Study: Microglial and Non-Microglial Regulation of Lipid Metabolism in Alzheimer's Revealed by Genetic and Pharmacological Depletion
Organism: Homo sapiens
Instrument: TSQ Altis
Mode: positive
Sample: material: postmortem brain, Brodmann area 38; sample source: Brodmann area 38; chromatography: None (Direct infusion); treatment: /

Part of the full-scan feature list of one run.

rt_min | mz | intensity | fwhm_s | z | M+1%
5.78 | 952.3 | 2.1e5 | 24 | - | -
5.80 | 935.9 | 2.3e5 | 10 | - | -
5.80 | 989.8 | 2.2e5 | 18 | - | -
5.80 | 967.1 | 2.1e5 | 10 | - | -
5.80 | 859.9 | 2.0e5 | 4 | - | -
5.80 | 998.9 | 1.9e5 | 7 | - | -
5.81 | 882.0 | 2.4e5 | 6 | - | -
5.81 | 892.0 | 2.3e5 | 5 | - | -
5.81 | 993.5 | 2.3e5 | 48 | - | -
5.81 | 983.9 | 1.9e5 | 10 | - | -
5.82 | 672.2 | 2.1e5 | 38 | - | -
5.84 | 850.3 | 2.6e5 | 9 | - | -
5.84 | 866.2 | 2.5e5 | 19 | - | -
5.84 | 872.7 | 2.2e5 | 10 | - | -
5.84 | 977.6 | 2.1e5 | 19 | - | -
5.84 | 875.1 | 2.1e5 | 4 | - | -
5.84 | 969.3 | 2.1e5 | 18 | - | -
5.84 | 956.3 | 1.8e5 | 8 | - | -
5.85 | 873.3 | 2.4e5 | 23 | - | -
5.85 | 936.4 | 2.0e5 | 5 | - | -
5.86 | 876.1 | 2.4e5 | 6 | - | -
5.86 | 886.4 | 2.4e5 | 18 | - | -
5.88 | 973.7 | 2.1e5 | 17 | - | -
5.88 | 908.4 | 1.9e5 | 6 | - | -
5.88 | 983.0 | 1.9e5 | 19 | - | -
5.89 | 733.9 | 2.6e5 | 7 | - | -
5.89 | 621.9 | 2.5e5 | 16 | - | -
5.89 | 905.5 | 2.3e5 | 6 | - | -
5.89 | 981.2 | 2.2e5 | 19 | - | -
5.89 | 917.5 | 2.1e5 | 14 | - | -
5.91 | 963.4 | 2.5e5 | 9 | 1 | 97
5.91 | 997.6 | 2.4e5 | 37 | - | -
5.91 | 975.8 | 2.3e5 | 8 | - | -
5.91 | 894.1 | 2.2e5 | 18 | - | -
5.92 | 603.6 | 2.5e5 | 20 | - | -
5.93 | 868.0 | 2.6e5 | 26 | - | -
5.93 | 601.6 | 2.3e5 | 7 | - | -
5.93 | 971.1 | 2.3e5 | 22 | - | -
5.95 | 706.9 | 2.6e5 | 22 | - | -
5.95 | 872.2 | 2.4e5 | 8 | - | -
